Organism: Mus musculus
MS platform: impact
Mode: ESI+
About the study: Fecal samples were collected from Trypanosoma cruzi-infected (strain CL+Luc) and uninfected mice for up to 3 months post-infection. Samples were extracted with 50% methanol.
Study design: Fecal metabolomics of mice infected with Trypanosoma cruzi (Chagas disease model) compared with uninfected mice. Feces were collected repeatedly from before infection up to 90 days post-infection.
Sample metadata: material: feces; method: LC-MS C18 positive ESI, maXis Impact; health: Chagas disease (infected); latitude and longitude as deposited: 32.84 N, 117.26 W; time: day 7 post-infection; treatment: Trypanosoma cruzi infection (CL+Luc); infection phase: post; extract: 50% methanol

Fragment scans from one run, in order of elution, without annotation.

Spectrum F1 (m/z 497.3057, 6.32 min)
over 20%: m/z 497.3073, 495.3096, 461.2935
5 to 20%: m/z 461.7967, 367.2211, 333.2441, 327.1960, 184.0798
up to 5%: m/z 335.1906, 230.1213, 165.0958, 131.0767

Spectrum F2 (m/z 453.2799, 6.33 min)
over 20%: m/z 453.2807, 450.4065
5 to 20%: m/z 451.4091, 417.7699, 417.2689, 415.2876, 397.3123, 385.2297, 367.2217, 353.2048, 320.2999, 165.0944, 161.1358, 135.1235, 133.1070, 121.1046, 109.1080, 107.0935

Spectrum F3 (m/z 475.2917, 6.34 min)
over 20%: m/z 475.2932, 439.2792
5 to 20%: m/z 473.3238, 450.2621, 449.2579, 439.7847, 431.2527, 413.2393, 337.2783, 306.2825, 231.1413, 165.0963, 159.1217, 149.0995, 135.1223, 131.0745, 123.1234, 109.1081

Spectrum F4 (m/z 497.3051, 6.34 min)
over 20%: m/z 497.3051, 495.3097, 461.2933
5 to 20%: m/z 461.7938, 411.2534, 367.2144, 353.2040, 333.2429, 327.1959, 184.0766, 131.0751
up to 5%: m/z 355.1920, 201.1006

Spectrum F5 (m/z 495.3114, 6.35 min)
over 20%: m/z 495.3087
5 to 20%: m/z 462.2948, 461.7961, 461.2938, 367.2195, 333.2439, 327.1972, 201.1019, 184.0776
up to 5%: m/z 493.3043, 493.2795, 411.2531, 353.2037, 230.1201, 165.0944, 135.1216, 133.1073, 131.0764

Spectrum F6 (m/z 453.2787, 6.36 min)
over 20%: m/z 453.2776
5 to 20%: m/z 451.4056, 450.4084, 417.2705, 415.2844, 397.3093, 367.2154, 353.2021, 335.1926, 320.2966, 215.1837, 187.1556, 165.0962, 161.1382, 149.1367, 147.1221, 107.0903, 100.0816

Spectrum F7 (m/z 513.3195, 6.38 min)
over 20%: m/z 513.3200, 511.3031
up to 5%: m/z 495.3046, 494.2990, 493.2933, 449.2608, 413.2300, 131.0747

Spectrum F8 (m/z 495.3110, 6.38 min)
over 20%: m/z 495.3101
5 to 20%: m/z 461.2927, 411.2545
up to 5%: m/z 493.3072, 477.3026, 477.2745, 461.7940, 461.2517, 412.2511, 367.2204, 355.1942, 333.2412, 327.1952, 201.0993, 191.1061, 184.0779, 165.0950, 109.1077

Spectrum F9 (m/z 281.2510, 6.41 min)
over 20%: m/z 216.9830, 198.9718, 184.0782, 180.9615, 172.9588, 162.9519, 154.9476, 136.9371, 131.0079, 125.0048, 104.1143, 95.0916
5 to 20%: m/z 228.9833, 190.9684, 149.0260, 109.1079, 107.0924, 81.0773

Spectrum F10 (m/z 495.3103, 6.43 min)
over 20%: m/z 495.3104
5 to 20%: m/z 411.2532, 327.1974
up to 5%: m/z 477.2963, 461.2935, 412.2548, 395.2239, 367.2209, 355.1934, 353.2033, 342.1877, 335.1866, 333.2411, 328.2032, 191.1098, 184.0775, 165.0965, 159.1207

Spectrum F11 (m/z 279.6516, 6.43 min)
over 20%: m/z 216.9827, 198.9731, 190.9691, 184.0789, 180.9613, 154.9458, 136.9372, 131.0087, 125.0050, 112.9962, 104.1135, 86.1037
5 to 20%: m/z 228.9833, 225.1353, 172.9580, 149.0209, 118.9270, 81.0772

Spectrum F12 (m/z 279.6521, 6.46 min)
over 20%: m/z 228.9828, 216.9821, 198.9713, 184.0787, 180.9621, 172.9585, 154.9463, 149.0194, 136.9366, 131.0080, 125.0058, 112.9977, 104.1138, 86.1037
5 to 20%: m/z 225.1382, 190.9663, 162.9516, 95.0898

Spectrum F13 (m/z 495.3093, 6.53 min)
over 20%: m/z 495.3104, 184.0784
5 to 20%: m/z 185.0820, 131.0763, 125.0057
up to 5%: m/z 493.2911, 411.2529

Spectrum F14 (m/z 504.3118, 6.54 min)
over 20%: m/z 504.3112, 468.8035, 468.3018
5 to 20%: m/z 501.3541, 469.3046, 131.0773
up to 5%: m/z 502.3387, 501.3100, 433.2803, 327.1794, 288.1655, 259.1442, 201.0996, 194.1110, 192.0538, 181.0863, 165.0948, 93.0786

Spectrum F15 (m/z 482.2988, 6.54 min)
over 20%: m/z 482.2984, 446.2882
5 to 20%: m/z 447.2942, 446.7897, 437.2663, 308.3001, 230.1223, 201.0977, 131.0763
up to 5%: m/z 480.2985, 479.2850, 464.2861, 463.2843, 411.3299, 259.1405, 194.1129, 184.0782, 147.1226

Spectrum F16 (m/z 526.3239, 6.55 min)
over 20%: m/z 526.3254, 490.3150
5 to 20%: m/z 491.3176, 490.8152, 131.0760
up to 5%: m/z 524.2678, 490.7366, 327.1808, 284.1616, 259.1400, 230.1225, 201.1021, 189.1177, 181.0860, 165.0958, 142.0328

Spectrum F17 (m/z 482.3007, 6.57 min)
over 20%: m/z 482.2994, 446.2874
5 to 20%: m/z 446.7904, 308.3013, 131.0776
up to 5%: m/z 479.2765, 463.2890, 447.2906, 446.2375, 437.2668, 411.3203, 309.2970, 269.1556, 259.1415, 230.1230, 201.1033, 165.0998, 153.0727

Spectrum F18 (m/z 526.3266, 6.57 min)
over 20%: m/z 526.3246, 490.3154
5 to 20%: m/z 490.8174, 131.0769
up to 5%: m/z 524.3521, 491.3171, 443.2636, 259.1425, 230.1208, 213.1698, 201.1042, 181.0861, 165.0979, 142.0315, 132.1077, 103.0812, 99.0878, 95.0930

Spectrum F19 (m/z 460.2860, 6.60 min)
over 20%: m/z 460.2853, 191.1123, 151.0813
5 to 20%: m/z 424.7757, 424.2780, 230.1231, 205.1268, 201.0992, 189.1314, 165.0962, 159.1216, 149.1019, 147.1219, 145.1075, 135.1225, 133.1084, 131.0758, 121.1071

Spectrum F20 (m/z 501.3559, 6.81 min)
over 20%: m/z 501.3573, 499.3776
up to 5%: m/z 498.3604, 443.2581, 371.2118, 353.1995, 350.7403, 350.2440, 337.2762, 325.2245, 184.0815, 131.0761, 103.0836, 86.1034

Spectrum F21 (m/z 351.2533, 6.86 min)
over 20%: m/z 351.2532, 349.2377, 335.1906, 123.0501
5 to 20%: m/z 337.2135, 295.1211, 243.0957, 193.1175, 190.9886, 154.0552, 135.1226, 124.0555, 121.1077, 121.0325, 116.9930, 109.1061, 98.9822, 95.0908

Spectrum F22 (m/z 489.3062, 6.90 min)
over 20%: m/z 489.3062
5 to 20%: m/z 453.2927
up to 5%: m/z 487.3541, 487.2941, 486.3803, 460.3115, 453.7957, 419.1833, 375.2006, 355.2205, 231.1407, 165.0957, 147.1233, 145.1054, 133.1061, 121.1066, 117.0968, 95.0938

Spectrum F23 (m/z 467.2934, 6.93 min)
over 20%: m/z 467.2929
5 to 20%: m/z 465.2973, 292.3031
up to 5%: m/z 447.2527, 438.7910, 438.2894, 431.2834, 411.3667, 355.2188, 331.1768, 315.2326, 310.3126, 293.3057, 239.1414, 165.0975, 149.1409, 133.1079, 95.0923

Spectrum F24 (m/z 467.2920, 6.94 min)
over 20%: m/z 467.2935
5 to 20%: m/z 465.2989, 438.2896, 292.3039
up to 5%: m/z 464.3167, 438.8019, 431.2796, 389.2197, 331.1793, 310.3149, 293.3072, 248.1498, 239.1435, 155.0144, 133.1079, 123.0517, 121.1097, 95.0911

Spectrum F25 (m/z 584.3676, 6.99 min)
over 20%: m/z 584.3666, 548.8573, 548.3567
5 to 20%: m/z 549.3569, 131.0762
up to 5%: m/z 519.3384, 259.1404, 230.1218, 201.1031

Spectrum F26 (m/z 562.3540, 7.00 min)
over 20%: m/z 562.3542, 526.3434
5 to 20%: m/z 527.3455, 526.8459, 131.0756
up to 5%: m/z 527.8417, 497.3200, 371.2505, 353.2519, 335.1943, 317.1853, 259.1416, 230.1223, 201.0997, 189.1180, 175.1383, 117.0984, 103.0820

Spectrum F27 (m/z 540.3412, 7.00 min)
over 20%: m/z 540.3406, 504.3321
5 to 20%: m/z 505.3349, 504.8332, 131.0772
up to 5%: m/z 288.1633, 259.1444, 230.1238, 201.1017, 117.0980, 103.0818

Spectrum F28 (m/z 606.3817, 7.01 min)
over 20%: m/z 606.3800, 570.3700
5 to 20%: m/z 571.3700, 570.8736, 131.0756
up to 5%: m/z 604.4226, 603.3820, 571.8729, 539.2773, 521.2572, 288.1613, 259.1409, 230.1217, 201.1024, 189.1167, 142.9451, 117.0972, 103.0819

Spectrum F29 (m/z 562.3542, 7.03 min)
over 20%: m/z 562.3542, 526.3450
5 to 20%: m/z 527.3470, 526.8451, 131.0762
up to 5%: m/z 533.3541, 527.8431, 327.1858, 259.1436, 230.1232, 201.1013, 175.1364, 117.0976, 103.0827

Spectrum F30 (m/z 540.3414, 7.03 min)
over 20%: m/z 540.3401, 504.3300
5 to 20%: m/z 505.3316, 504.8328, 131.0755
up to 5%: m/z 537.3419, 259.1416, 230.1206, 201.0962, 175.1389, 132.1076, 103.0822

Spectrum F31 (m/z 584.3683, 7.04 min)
over 20%: m/z 584.3677
5 to 20%: m/z 549.3631, 548.8581, 548.3561, 131.0761
up to 5%: m/z 555.8777, 555.3593, 549.8608, 519.3370, 517.3260, 385.2163, 327.1835, 259.1406, 230.1234, 201.1023, 179.0537, 117.0988, 103.0809

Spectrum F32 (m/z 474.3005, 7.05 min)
over 20%: m/z 474.3012, 438.7927, 438.2917, 165.0958
5 to 20%: m/z 439.2983, 205.1274, 161.1383, 152.0364, 139.0284, 135.1228, 121.1072
up to 5%: m/z 231.1442, 230.1228, 203.1085, 201.0105, 166.0991, 147.1241, 133.1051

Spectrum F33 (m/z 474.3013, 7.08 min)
over 20%: m/z 474.3008, 438.7951, 438.2914
5 to 20%: m/z 165.0956
up to 5%: m/z 451.2704, 439.2936, 231.1431, 230.1216, 223.1323, 205.1252, 203.1113, 201.1009, 181.0849, 177.0972, 149.1001, 135.1189, 131.0761, 121.1093

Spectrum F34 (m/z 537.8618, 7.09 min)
over 20%: m/z 535.3108, 511.3380, 505.3404, 504.8302, 504.3317, 131.0748, 117.0973
5 to 20%: m/z 536.3409, 535.3505, 511.8392, 361.1844, 303.1442, 242.2865, 230.1230, 201.1003, 175.1383, 115.0816, 103.0832

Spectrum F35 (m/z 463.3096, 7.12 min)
over 20%: m/z 151.0808, 131.0756
5 to 20%: m/z 461.2728, 451.2754, 433.2660, 327.1787, 193.1152, 165.0968, 152.0858, 147.1228, 135.1240, 123.0876, 121.1068, 109.1081
up to 5%: m/z 460.3389, 403.2323, 239.1441, 191.1091

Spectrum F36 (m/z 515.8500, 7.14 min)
over 20%: m/z 514.2997, 514.2565, 513.3250, 491.2849, 489.8268, 489.3271, 482.8175, 482.3156, 445.2313, 433.2405, 375.2007, 274.1466, 259.1218, 216.1087, 175.1360, 131.0755, 117.0972, 103.0466

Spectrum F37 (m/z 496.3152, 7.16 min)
over 20%: m/z 496.3141
up to 5%: m/z 494.3568, 494.2956, 493.2967, 467.8138, 467.3134, 460.8165, 460.3078, 447.2635, 331.2167, 331.1771, 289.1383, 184.0805, 155.0152, 151.0792, 131.0769, 116.0767, 98.9924

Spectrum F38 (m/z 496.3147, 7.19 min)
over 20%: m/z 496.3144
up to 5%: m/z 494.3021, 493.3023, 477.3010, 467.8134, 467.3120, 460.8058, 460.3052, 447.2579, 389.2165, 184.0794, 175.1386, 165.0940, 155.0148, 124.0445, 117.0584, 98.9889, 95.0923

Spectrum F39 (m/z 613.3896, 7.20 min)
over 20%: m/z 613.3882, 577.3779
5 to 20%: m/z 578.3800, 577.8770, 131.0764
up to 5%: m/z 611.3901, 610.3690, 578.8849, 288.1636, 259.1423, 230.1182, 201.1018, 189.1174, 133.0925, 117.0996, 103.0819

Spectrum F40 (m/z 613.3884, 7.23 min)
over 20%: m/z 613.3872, 577.3755
5 to 20%: m/z 578.3838, 577.8782, 131.0758
up to 5%: m/z 611.8497, 611.3817, 578.8752, 327.1788, 259.1392, 247.1536, 230.1217, 175.1374, 133.0910, 117.0972, 103.0817

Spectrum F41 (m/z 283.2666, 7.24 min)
over 20%: m/z 163.1517, 153.1334, 149.1373, 139.1170, 135.1229, 125.1028, 121.1074, 111.0870, 109.1076, 107.0925, 97.1079, 97.0718, 95.0922, 93.0766, 83.0932, 81.0773, 79.0611, 69.0781

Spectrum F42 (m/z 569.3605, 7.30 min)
over 20%: m/z 569.3613
5 to 20%: m/z 533.3502
up to 5%: m/z 540.8588, 540.3611, 534.3618, 533.8524, 477.2725, 447.2940, 419.2249, 361.1848, 303.1440, 175.1378, 165.0953, 142.9455, 131.0762, 117.0967, 103.0827, 103.0444

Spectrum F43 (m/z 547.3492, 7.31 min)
over 20%: m/z 547.3476
5 to 20%: m/z 511.8373, 511.3400
up to 5%: m/z 545.3369, 518.8521, 518.3423, 512.3356, 491.2826, 487.2791, 433.2462, 375.2048, 236.0789, 201.0999, 175.1386, 131.0746, 117.0969, 103.0815, 103.0471

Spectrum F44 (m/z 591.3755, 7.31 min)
over 20%: m/z 591.3740
up to 5%: m/z 589.4044, 579.3321, 562.8702, 562.3740, 556.3662, 555.8661, 555.3608, 521.2940, 405.2151, 347.1716, 289.1359, 233.1779, 175.1388, 151.0807, 131.0765, 117.0974, 103.0462

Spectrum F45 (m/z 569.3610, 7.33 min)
over 20%: m/z 569.3613
up to 5%: m/z 541.3636, 540.8600, 540.3585, 533.8489, 533.3539, 477.2757, 419.2306, 389.2511, 361.1873, 313.2022, 303.1471, 233.1828, 175.1379, 165.0971, 131.0757, 117.0974, 103.0447

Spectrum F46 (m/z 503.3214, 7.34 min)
over 20%: m/z 503.3218, 467.8128, 467.3113
5 to 20%: m/z 501.3562, 468.3134, 131.0757
up to 5%: m/z 500.3562, 389.2580, 201.1027

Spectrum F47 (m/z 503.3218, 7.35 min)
over 20%: m/z 503.3223, 467.8139, 467.3111
5 to 20%: m/z 501.3562, 468.3156, 131.0762
up to 5%: m/z 500.3694, 468.8115, 327.1797, 201.1031, 122.0327, 103.0800

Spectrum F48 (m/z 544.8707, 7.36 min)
over 20%: m/z 543.3675, 543.3222, 523.3292, 518.8494, 518.3453, 511.8395, 511.3404, 491.2841, 487.2759, 434.2487, 433.2456, 375.2008, 317.1604, 255.1611, 175.1379, 131.0768, 117.0964, 103.0464

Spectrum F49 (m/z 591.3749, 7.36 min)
over 20%: m/z 591.3736
5 to 20%: m/z 555.3588
up to 5%: m/z 589.4007, 588.4006, 580.3359, 562.8653, 562.3702, 556.3691, 555.8648, 463.2536, 405.2100, 347.1766, 289.1322, 231.1069, 230.1210, 175.1390, 131.0757, 117.0972

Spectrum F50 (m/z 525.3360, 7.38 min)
over 20%: m/z 525.3356, 184.0784
5 to 20%: m/z 104.1141
up to 5%: m/z 496.8333, 496.3317, 489.8274, 489.3254, 455.3359, 447.2562, 389.2131, 341.3110, 258.1141, 175.1356, 131.0767, 125.0046, 117.0993, 86.1042

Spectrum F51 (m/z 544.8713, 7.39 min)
over 20%: m/z 543.3164, 519.3359, 518.8415, 518.3508, 511.8434, 511.3393, 505.3222, 491.2855, 487.2855, 433.2446, 375.2020, 317.1563, 236.0769, 175.1381, 161.0874, 131.0751, 117.0975, 103.0442

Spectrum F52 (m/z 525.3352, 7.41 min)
over 20%: m/z 525.3340, 184.0782
5 to 20%: m/z 496.3325, 104.1136
up to 5%: m/z 506.3675, 505.3006, 497.3391, 496.8353, 489.3258, 447.2603, 389.2184, 371.2423, 341.3049, 185.0820, 175.1387, 125.0059, 117.0954, 86.1025

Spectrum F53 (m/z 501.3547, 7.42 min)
over 20%: m/z 501.3575
5 to 20%: m/z 499.3693, 467.8139, 467.3115
up to 5%: m/z 499.2878, 498.3609, 498.3205, 468.8207, 468.3137, 467.7407, 230.1241, 175.1387, 131.0759, 117.0974, 99.0878, 87.0507

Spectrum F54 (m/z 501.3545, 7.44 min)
over 20%: m/z 501.3570
5 to 20%: m/z 499.3769, 499.3406, 467.8136, 467.3117
up to 5%: m/z 498.3597, 498.3261, 468.3158, 208.1012, 174.1024, 161.1339, 131.0745, 87.0495

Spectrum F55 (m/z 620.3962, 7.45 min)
over 20%: m/z 620.3936
5 to 20%: m/z 585.3842, 584.8862, 584.3856, 131.0754
up to 5%: m/z 617.4328, 617.3610, 585.8796, 403.2319, 371.2136, 353.1993, 321.2448, 259.1418, 189.1151, 175.1357, 133.0941, 132.0790, 103.0827

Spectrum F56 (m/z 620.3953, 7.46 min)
over 20%: m/z 620.3936, 584.3829
5 to 20%: m/z 584.8891, 131.0760
up to 5%: m/z 617.4023, 591.3934, 585.8828, 585.3855, 405.2102, 353.2012, 321.2397, 259.1404, 233.1811, 230.1181, 175.1362, 133.0929, 117.0971, 103.0821

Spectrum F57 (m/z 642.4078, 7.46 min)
over 20%: m/z 642.4085
5 to 20%: m/z 606.9020, 606.3965, 469.3680, 165.0950, 131.0760
up to 5%: m/z 639.3815, 613.4126, 607.4052, 470.3719, 357.2332, 346.2735, 343.2252, 233.1763, 175.1376, 166.0953, 117.0961, 103.0458

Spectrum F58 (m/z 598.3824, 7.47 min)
over 20%: m/z 598.3810
5 to 20%: m/z 562.8742, 562.3716, 131.0749
up to 5%: m/z 595.3581, 569.3721, 563.8732, 563.3738, 403.2311, 345.1974, 327.1846, 233.1793, 230.1172, 201.1015, 175.1379, 132.0814, 117.0977, 103.0827

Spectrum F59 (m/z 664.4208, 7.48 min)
over 20%: m/z 664.4196
5 to 20%: m/z 628.4084
up to 5%: m/z 662.4548, 662.4137, 661.4501, 661.3931, 635.4180, 629.4208, 628.9078, 609.3404, 493.2569, 389.2498, 313.2036, 233.1809, 175.1374, 131.0765, 117.0961, 103.0825

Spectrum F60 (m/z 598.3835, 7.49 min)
over 20%: m/z 598.3818
5 to 20%: m/z 562.8723, 562.3706
up to 5%: m/z 595.3569, 570.3878, 569.8801, 569.3889, 563.3732, 477.2689, 389.2537, 361.1899, 259.1405, 233.1788, 175.1382, 132.0777, 131.0765, 117.0955, 103.0822

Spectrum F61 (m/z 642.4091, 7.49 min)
over 20%: m/z 642.4089
5 to 20%: m/z 606.3961, 469.3679
up to 5%: m/z 623.3640, 613.9144, 613.4053, 607.3984, 606.8989, 507.2862, 391.1976, 333.1545, 313.2016, 233.1775, 175.1381, 165.0950, 131.0768, 117.0960, 87.0510

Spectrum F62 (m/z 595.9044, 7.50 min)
over 20%: m/z 594.3499, 569.3795, 562.8728, 562.3691, 233.1783, 175.1388, 131.0764, 117.0975
5 to 20%: m/z 592.3991, 569.8874, 563.3815, 477.2670, 457.3329, 419.2283, 361.1833, 151.0788, 103.0450, 99.0881

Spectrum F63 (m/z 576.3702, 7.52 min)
over 20%: m/z 576.3697
5 to 20%: m/z 540.3588
up to 5%: m/z 573.3663, 547.8708, 547.3625, 541.8598, 541.3591, 540.8639, 491.2831, 433.2465, 317.1588, 233.1785, 175.1387, 131.0770, 117.0973, 115.0824, 103.0466, 87.0542

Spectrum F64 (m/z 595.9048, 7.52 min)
over 20%: m/z 593.3521, 569.8796, 569.3775, 562.8781, 562.3688, 535.3102, 477.2691, 419.2261, 361.1876, 233.1786, 175.1389, 131.0761, 117.0974, 115.0823, 103.0453, 99.0866, 87.0513
5 to 20%: m/z 205.1105

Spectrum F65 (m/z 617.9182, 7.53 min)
over 20%: m/z 616.3420, 614.9072, 614.4098, 591.8940, 591.3965, 584.8792, 584.3836, 579.3423, 463.2576, 405.2124, 347.1729, 233.1776, 175.1384, 157.1092, 131.0762, 117.0969, 103.0455, 87.0520

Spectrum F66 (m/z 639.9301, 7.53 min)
over 20%: m/z 637.4230, 636.9239, 636.4197, 613.9091, 613.4125, 606.8981, 606.3950, 333.2452, 175.1393, 165.0958, 131.0761, 117.0977
5 to 20%: m/z 623.3661, 565.3227, 469.3650, 255.1660, 233.1785, 207.1283

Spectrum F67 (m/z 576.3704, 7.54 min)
over 20%: m/z 576.3694
up to 5%: m/z 549.3303, 547.8712, 547.3662, 540.8633, 540.3601, 491.2830, 433.2445, 375.2025, 317.1586, 313.2011, 233.1820, 175.1400, 131.0766, 117.0976, 103.0451, 99.0871, 87.0517

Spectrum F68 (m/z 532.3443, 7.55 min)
over 20%: m/z 532.3433, 496.8321, 496.3339
5 to 20%: m/z 497.3360, 131.0757
up to 5%: m/z 497.8406, 230.1225

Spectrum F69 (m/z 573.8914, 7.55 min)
over 20%: m/z 572.3382, 549.3269, 547.8690, 547.3693, 540.8640, 540.3550, 491.2851, 433.2434, 375.2013, 317.1604, 313.2023, 276.0693, 175.1382, 161.0846, 131.0759, 117.0973, 103.0455
5 to 20%: m/z 550.3277

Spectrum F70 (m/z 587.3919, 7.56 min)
over 20%: m/z 585.3624, 584.8560, 584.3513, 583.8635, 535.3083, 477.2682, 419.2280, 361.1865, 279.2364, 175.1397, 117.0984, 103.0457
5 to 20%: m/z 536.3120, 357.2474, 280.2404, 157.1306, 131.0765, 99.0874

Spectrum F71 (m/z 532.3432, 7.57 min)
over 20%: m/z 532.3430, 496.8326, 496.3301
5 to 20%: m/z 497.3369, 131.0760
up to 5%: m/z 497.8356, 403.2338, 230.1221, 175.1338, 117.0966

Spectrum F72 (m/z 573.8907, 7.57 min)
over 20%: m/z 572.3337, 549.3264, 547.8671, 547.3679, 540.8669, 540.3588, 434.2477, 433.2423, 389.2587, 375.1999, 317.1576, 313.2020, 276.0685, 175.1384, 161.0876, 131.0748, 117.0978, 103.0451

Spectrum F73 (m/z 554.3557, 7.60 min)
over 20%: m/z 554.3555
5 to 20%: m/z 525.3510
up to 5%: m/z 526.3560, 525.8521, 519.3527, 518.8489, 518.3452, 505.2997, 447.2570, 389.2143, 331.1773, 175.1385, 131.0761, 117.0979, 117.0611, 103.0461, 99.0875, 87.0514

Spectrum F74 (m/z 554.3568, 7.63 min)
over 20%: m/z 554.3561
up to 5%: m/z 526.3581, 525.8521, 525.3538, 518.8503, 518.3427, 505.3015, 447.2567, 389.2548, 389.2132, 331.1725, 255.1611, 175.1395, 157.1278, 131.0775, 117.0960, 117.0582, 87.0497
